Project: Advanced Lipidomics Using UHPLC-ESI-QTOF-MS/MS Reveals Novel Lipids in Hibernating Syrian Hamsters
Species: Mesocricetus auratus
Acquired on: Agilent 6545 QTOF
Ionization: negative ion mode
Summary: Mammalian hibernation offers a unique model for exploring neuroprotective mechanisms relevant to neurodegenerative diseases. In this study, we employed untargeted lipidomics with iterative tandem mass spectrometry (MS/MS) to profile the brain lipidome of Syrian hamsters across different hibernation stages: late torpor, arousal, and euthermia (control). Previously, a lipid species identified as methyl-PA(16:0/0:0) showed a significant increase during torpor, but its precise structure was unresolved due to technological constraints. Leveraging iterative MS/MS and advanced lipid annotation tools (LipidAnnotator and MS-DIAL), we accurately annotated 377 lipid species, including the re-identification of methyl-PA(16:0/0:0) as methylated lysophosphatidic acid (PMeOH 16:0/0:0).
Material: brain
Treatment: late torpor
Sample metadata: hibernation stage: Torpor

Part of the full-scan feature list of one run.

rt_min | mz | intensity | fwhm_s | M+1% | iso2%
12.04 | 293.176 | 4.6e3 | 396 | - | -
12.04 | 866.588 | 2.5e3 | 5 | 59 | -
12.04 | 824.612 | 2.1e3 | 4 | - | -
12.04 | 936.674 | 1.8e3 | 3 | - | -
12.04 | 551.503 | 1.6e3 | 35 | - | -
12.04 | 982.672 | 1.3e3 | 3 | - | -
12.04 | 713.432 | 1.3e3 | 32 | - | -
12.04 | 899.608 | 1.2e3 | 2 | - | -
12.04 | 212.062 | 8.5e2 | 3 | - | -
12.05 | 368.360 | 4.3e3 | 18 | - | -
12.05 | 481.425 | 4.0e3 | 34 | - | -
12.05 | 823.684 | 3.7e3 | 2 | - | -
12.05 | 752.602 | 3.2e3 | 3 | - | -
12.05 | 964.705 | 3.1e3 | 2 | 55 | -
12.05 | 821.593 | 2.9e3 | 2 | - | -
12.05 | 632.597 | 2.3e3 | 3 | - | -
12.05 | 664.622 | 2.3e3 | 3 | - | -
12.05 | 687.512 | 1.8e3 | 3 | - | -
12.05 | 165.040 | 1.8e3 | 6 | - | -
12.05 | 693.479 | 1.7e3 | 55 | - | -
12.05 | 823.593 | 1.6e3 | 2 | - | -
12.05 | 521.273 | 1.5e3 | 5 | - | -
12.05 | 642.559 | 4.7e3 | 3 | 49 | 43
12.05 | 746.590 | 4.7e3 | 3 | 49 | -
12.05 | 1037.711 | 4.5e3 | 2 | - | -
12.05 | 722.630 | 4.3e3 | 3 | 52 | -
12.05 | 700.596 | 4.1e3 | 3 | - | -
12.05 | 938.690 | 4.0e3 | 3 | 51 | -
12.05 | 720.577 | 3.9e3 | 3 | 53 | -
12.05 | 725.604 | 3.3e3 | 3 | - | -
12.05 | 910.658 | 3.1e3 | 3 | - | -
12.05 | 674.582 | 2.9e3 | 3 | 51 | -
12.05 | 830.589 | 2.8e3 | 15 | 50 | -
12.05 | 675.022 | 2.4e3 | 4 | - | -
12.05 | 1119.713 | 2.3e3 | 2 | 68 | -
12.05 | 116.972 | 2.0e3 | 3 | - | -
12.05 | 972.730 | 1.8e3 | 5 | 77 | -
12.05 | 606.582 | 1.8e3 | 2 | - | -
12.05 | 593.550 | 1.6e3 | 33 | - | -
12.05 | 1020.696 | 1.3e3 | 2 | - | -
12.05 | 998.743 | 1.2e3 | 2 | - | -
12.05 | 676.545 | 8.8e2 | 3 | - | -
12.06 | 511.016 | 4.9e3 | 5 | - | -
12.06 | 579.515 | 4.7e3 | 2 | 50 | -
12.06 | 593.019 | 4.1e3 | 4 | - | -
12.06 | 347.010 | 3.6e3 | 5 | - | -
12.06 | 672.570 | 3.2e3 | 2 | 49 | -
12.06 | 689.525 | 2.9e3 | 2 | - | -
12.06 | 455.277 | 2.7e3 | 5 | - | -
12.06 | 551.027 | 1.9e3 | 3 | - | -
12.06 | 441.033 | 1.8e3 | 3 | - | -
12.06 | 143.991 | 1.5e3 | 3 | - | -
12.06 | 799.012 | 1.5e3 | 2 | - | -
12.06 | 710.618 | 1.3e3 | 2 | - | -
12.06 | 1011.694 | 1.3e3 | 2 | - | -
12.06 | 457.276 | 1.3e3 | 3 | - | -
12.06 | 427.017 | 1.1e3 | 2 | - | -
12.06 | 948.592 | 1.1e3 | 2 | - | -
12.06 | 345.014 | 1.0e3 | 2 | - | -
12.07 | 365.266 | 4.4e3 | 365 | - | -
12.07 | 844.606 | 4.1e3 | 20 | - | -
12.07 | 595.541 | 4.0e3 | 22 | 46 | -
12.07 | 779.596 | 3.8e3 | 7 | - | -
12.07 | 287.993 | 3.0e3 | 307 | - | -
12.07 | 709.605 | 2.2e3 | 2 | - | -
12.07 | 429.013 | 2.1e3 | 4 | - | -
12.07 | 537.487 | 1.9e3 | 28 | - | -
12.07 | 157.122 | 1.3e3 | 58 | - | -
12.07 | 403.263 | 1.0e3 | 4 | - | -
12.07 | 789.626 | 8.8e2 | 4 | - | -
12.08 | 1142.689 | 2.1e3 | 2 | - | -
12.08 | 901.714 | 1.4e3 | 3 | - | -
12.08 | 932.658 | 1.3e3 | 2 | - | -
12.09 | 1060.686 | 4.9e3 | 2 | 66 | -
12.09 | 1002.599 | 4.7e3 | 5 | 53 | -
12.09 | 978.683 | 4.5e3 | 2 | 53 | -
12.09 | 983.017 | 2.5e3 | 9 | - | -
12.09 | 903.689 | 1.9e3 | 4 | 70 | -
12.09 | 894.608 | 1.8e3 | 3 | - | -
12.09 | 1085.604 | 1.6e3 | 5 | - | -
12.09 | 423.297 | 1.5e3 | 39 | - | -
12.09 | 1166.605 | 1.3e3 | 4 | - | -
12.09 | 812.578 | 9.9e2 | 2 | - | -
12.09 | 694.481 | 9.5e2 | 43 | - | -
12.10 | 1572.274 | 4.4e3 | 2 | 103 | 57
12.10 | 986.756 | 4.4e3 | 3 | 67 | -
12.10 | 718.633 | 3.7e3 | 3 | 53 | -
12.10 | 730.575 | 3.3e3 | 3 | - | -
12.10 | 723.577 | 2.9e3 | 17 | - | -
12.10 | 994.716 | 2.8e3 | 3 | 67 | -
12.10 | 812.616 | 2.1e3 | 3 | - | -
12.10 | 972.676 | 1.7e3 | 4 | - | -
12.10 | 934.695 | 1.7e3 | 3 | - | -
12.10 | 960.734 | 1.6e3 | 3 | - | -
12.10 | 1098.947 | 1.5e3 | 2 | - | -
12.10 | 1012.672 | 1.4e3 | 3 | - | -
12.10 | 868.608 | 1.1e3 | 6 | - | -
12.10 | 1093.867 | 1.0e3 | 2 | - | -
12.10 | 854.576 | 1.0e3 | 2 | - | -
12.10 | 1138.852 | 4.0e3 | 3 | 71 | 50
12.10 | 1028.768 | 3.9e3 | 2 | 68 | -
12.10 | 1166.883 | 3.3e3 | 3 | 77 | 41
12.10 | 1012.771 | 3.2e3 | 2 | 58 | -
12.10 | 984.670 | 2.8e3 | 3 | 57 | -
12.10 | 817.640 | 2.8e3 | 2 | - | -
12.10 | 966.686 | 2.8e3 | 3 | 78 | -
12.10 | 1642.360 | 2.5e3 | 2 | 110 | -
12.10 | 751.607 | 2.0e3 | 27 | - | -
12.10 | 557.492 | 2.0e3 | 3 | - | -
12.10 | 918.691 | 1.9e3 | 2 | 54 | -
12.10 | 944.700 | 1.9e3 | 2 | - | -
12.10 | 946.716 | 1.6e3 | 2 | - | -
12.10 | 786.605 | 1.3e3 | 4 | - | -
12.10 | 1124.837 | 1.3e3 | 2 | - | -
12.11 | 1152.868 | 4.6e3 | 3 | 72 | 37
12.11 | 1118.884 | 4.4e3 | 3 | 68 | 47
12.11 | 1082.916 | 4.2e3 | 3 | 70 | -
12.11 | 906.603 | 3.9e3 | 3 | 53 | 106
12.11 | 926.707 | 3.8e3 | 2 | 56 | -
12.11 | 1132.899 | 3.7e3 | 3 | 67 | 33
12.11 | 1676.343 | 1.7e3 | 2 | 98 | -
12.11 | 1146.914 | 1.5e3 | 2 | - | -
12.11 | 710.566 | 1.4e3 | 12 | - | -
12.11 | 165.040 | 1.4e3 | 5 | - | -
12.11 | 925.705 | 1.1e3 | 2 | - | -
12.11 | 1066.677 | 9.7e2 | 2 | - | -
12.12 | 944.657 | 3.1e3 | 4 | 60 | -
12.12 | 1054.783 | 2.5e3 | 2 | - | -
12.12 | 1132.706 | 2.2e3 | 4 | - | -
12.12 | 1026.660 | 1.3e3 | 3 | - | -
12.12 | 223.081 | 1.1e3 | 12 | - | -
12.12 | 501.270 | 9.2e2 | 3 | - | -
12.13 | 1154.688 | 4.2e3 | 4 | 73 | -
12.13 | 1196.676 | 2.8e3 | 4 | 62 | -
12.13 | 922.602 | 2.2e3 | 6 | - | -
12.13 | 1278.678 | 1.8e3 | 4 | 74 | -
12.13 | 1114.674 | 1.4e3 | 3 | 58 | -
12.13 | 841.570 | 1.3e3 | 4 | - | -
12.13 | 1174.695 | 1.1e3 | 3 | - | -
12.13 | 242.175 | 8.5e2 | 3 | - | -
12.13 | 843.590 | 7.9e2 | 3 | - | -
12.14 | 845.611 | 1.9e3 | 14 | - | -
12.14 | 493.338 | 1.7e3 | 200 | - | -
12.14 | 523.472 | 1.6e3 | 31 | - | -
12.14 | 389.290 | 1.5e3 | 10 | - | -
12.14 | 1110.618 | 1.2e3 | 4 | - | -
12.14 | 306.218 | 1.1e3 | 4 | - | -
12.14 | 648.285 | 1.1e3 | 2 | - | -
12.14 | 171.138 | 1.0e3 | 4 | - | -
12.14 | 535.510 | 8.7e2 | 4 | - | -
12.14 | 633.459 | 7.5e2 | 4 | - | -
12.15 | 808.617 | 5.2e3 | 9 | 61 | -
12.15 | 449.327 | 5.0e3 | 331 | - | -
12.15 | 631.506 | 4.6e3 | 3 | 44 | 43
12.15 | 798.681 | 4.3e3 | 3 | 57 | -
12.15 | 884.718 | 3.5e3 | 3 | 57 | -
12.15 | 396.392 | 3.1e3 | 28 | - | -
12.15 | 1028.617 | 2.5e3 | 5 | 64 | -
12.15 | 1084.602 | 2.3e3 | 6 | - | -
12.15 | 719.590 | 2.1e3 | 46 | 36 | -
12.15 | 639.512 | 1.7e3 | 2 | - | -
12.15 | 288.029 | 1.5e3 | 55 | - | -
12.15 | 704.578 | 1.1e3 | 8 | - | -
12.15 | 433.317 | 1.1e3 | 143 | - | -
12.15 | 974.750 | 9.8e2 | 2 | - | -
12.15 | 353.203 | 7.8e2 | 2 | - | -
12.15 | 834.658 | 4.8e3 | 3 | 52 | 43
12.15 | 417.321 | 3.4e3 | 7 | - | -
12.15 | 695.634 | 2.7e3 | 4 | - | -
12.15 | 382.376 | 2.5e3 | 24 | - | -
12.15 | 771.644 | 2.2e3 | 3 | - | -
12.15 | 1004.767 | 1.9e3 | 2 | 56 | -
12.15 | 871.626 | 1.7e3 | 10 | - | -
12.15 | 841.603 | 1.3e3 | 4 | - | -
12.15 | 292.202 | 1.3e3 | 56 | - | -
12.15 | 697.612 | 1.1e3 | 3 | - | -
12.15 | 637.416 | 8.8e2 | 15 | - | -
12.16 | 768.670 | 2.4e3 | 3 | 41 | -
12.16 | 836.695 | 2.2e3 | 3 | - | -
12.16 | 899.695 | 2.2e3 | 2 | - | -
12.16 | 415.306 | 1.7e3 | 3 | - | -
12.16 | 744.623 | 1.7e3 | 3 | - | -
12.16 | 671.593 | 1.1e3 | 2 | - | -
12.16 | 893.609 | 1.1e3 | 7 | - | -
12.16 | 312.297 | 9.4e2 | 3 | - | -
12.16 | 327.182 | 8.1e2 | 3 | - | -
12.17 | 942.634 | 1.4e3 | 2 | 75 | -
12.17 | 1180.681 | 1.4e3 | 2 | 63 | -
12.17 | 366.270 | 9.9e2 | 4 | - | -
12.17 | 362.981 | 8.2e2 | 2 | - | -
12.18 | 1056.690 | 3.4e3 | 3 | 58 | -
12.18 | 974.688 | 2.1e3 | 4 | - | -
12.18 | 1138.693 | 1.9e3 | 2 | - | -
12.18 | 829.638 | 1.6e3 | 2 | - | -
12.18 | 1116.709 | 1.4e3 | 2 | - | -
12.18 | 1262.685 | 1.4e3 | 2 | - | -
12.18 | 722.632 | 9.8e2 | 4 | - | -
12.18 | 512.019 | 9.6e2 | 3 | - | -
12.18 | 485.002 | 7.3e2 | 2 | - | -
12.19 | 726.540 | 4.2e3 | 3 | 51 | 103
